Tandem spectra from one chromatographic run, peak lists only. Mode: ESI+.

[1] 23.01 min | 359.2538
Product m/z;norm. int.
91.048;149
93.067;110
98.003;98
103.056;143
105.068;999
106.078;110
108.086;94
120.038;102
121.103;88
123.109;176
133.097;106
134.110;106
138.054;94
261.223;84
271.224;84
275.119;80
276.162;82
290.146;133
327.240;92
333.089;86
341.253;123
357.235;82

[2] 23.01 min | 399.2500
Product m/z;norm. int.
102.088;22
123.076;29
130.156;24
270.257;20
296.280;20
311.294;477
312.299;60
320.235;19
340.188;23
365.321;23
372.257;24
379.219;23
397.259;21
399.249;999

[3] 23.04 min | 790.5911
Product m/z;norm. int.
117.088;62
266.097;55
291.210;175
292.226;110
298.261;65
315.183;58
331.205;57
336.278;56
349.249;109
354.071;54
386.292;67
407.299;99
408.321;76
494.378;164
522.282;87
603.514;121
605.545;307
773.583;102
774.572;59
775.563;69
783.061;71
790.582;999

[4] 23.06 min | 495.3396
Product m/z;norm. int.
95.082;148
105.065;416
121.061;376
130.038;169
133.104;200
135.099;183
261.194;132
268.227;237
270.028;129
277.214;999
278.198;205
298.279;141
299.249;207
309.184;181
327.138;179
359.226;209
378.241;134
385.232;155
397.238;273
476.335;132
492.376;298
493.357;811

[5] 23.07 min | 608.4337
Product m/z;norm. int.
105.069;111
285.006;106
293.204;134
299.061;174
320.254;145
336.282;421
337.279;145
355.070;999
356.071;341
357.055;81
373.078;87
489.056;69
521.398;181
522.395;96
539.408;280
540.409;107
555.399;99
557.416;163
573.409;104
575.429;98
577.121;70
606.454;238

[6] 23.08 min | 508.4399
Product m/z;norm. int.
107.087;42
119.088;40
267.246;131
268.239;73
295.176;52
355.272;41
373.279;110
474.379;40
490.433;125
491.432;73
506.381;999

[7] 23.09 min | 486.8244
Product m/z;norm. int.
95.081;788
105.073;546
107.075;734
109.117;359
119.082;640
120.079;328
146.109;343
159.062;320
255.184;343
257.064;414
265.124;351
289.190;328
293.209;999
315.186;492
316.253;382
386.097;367
412.748;304
450.394;632
453.289;429
470.325;468
471.285;336
485.290;375

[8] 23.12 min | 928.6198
Product m/z;norm. int.
133.089;868
278.225;672
292.217;688
315.194;655
327.180;639
331.171;606
372.206;720
403.280;622
443.277;655
477.362;835
487.273;704
508.400;999
509.424;672
581.315;770
657.467;622
659.341;639
660.180;639
684.404;672
686.487;819
863.342;786
893.419;655
914.591;835

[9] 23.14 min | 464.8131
Product m/z;norm. int.
99.076;236
108.078;202
117.059;246
270.019;202
270.128;202
286.105;221
293.207;261
294.151;246
303.995;207
325.232;221
331.228;217
341.305;217
348.212;192
351.204;340
363.172;236
381.266;266
387.221;197
416.078;241
429.281;197
449.400;271
462.295;999
463.304;846

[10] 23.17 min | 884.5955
Product m/z;norm. int.
123.071;704
292.022;545
295.179;613
331.206;760
357.023;465
373.165;465
381.277;976
395.232;465
403.244;545
422.333;465
459.270;465
468.308;545
468.719;477
478.291;999
479.280;465
488.219;545
513.205;511
528.266;465
558.237;488
572.313;556
598.040;488
629.099;477

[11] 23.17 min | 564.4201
Product m/z;norm. int.
105.067;73
147.079;36
270.038;19
270.213;19
285.237;20
290.205;22
292.223;39
293.211;48
294.234;33
299.265;34
306.196;25
323.112;18
325.206;34
428.269;19
429.241;28
502.313;21
516.346;52
531.365;23
547.339;24
561.392;44
562.397;105
564.427;999

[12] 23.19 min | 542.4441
Product m/z;norm. int.
107.081;200
123.114;222
147.112;157
267.199;999
268.214;481
269.225;322
270.215;200
281.209;357
282.220;290
285.041;240
285.208;353
286.224;320
303.233;171
408.315;794
491.369;180
507.361;555
508.434;983
509.422;180
524.432;270
525.397;149
526.448;178
542.446;163

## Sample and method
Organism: Bacteria (unidentified marine isolate)
Acquired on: micrOTOF-Q II
Preparation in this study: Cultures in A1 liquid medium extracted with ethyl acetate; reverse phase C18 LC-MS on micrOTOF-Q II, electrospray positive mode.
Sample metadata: medium: A1 liquid medium; insecticidal activity class: C; material: bacterial culture extract; method: C18 reverse phase, ESI positive, micrOTOF-Q II; extract: ethyl acetate
Project: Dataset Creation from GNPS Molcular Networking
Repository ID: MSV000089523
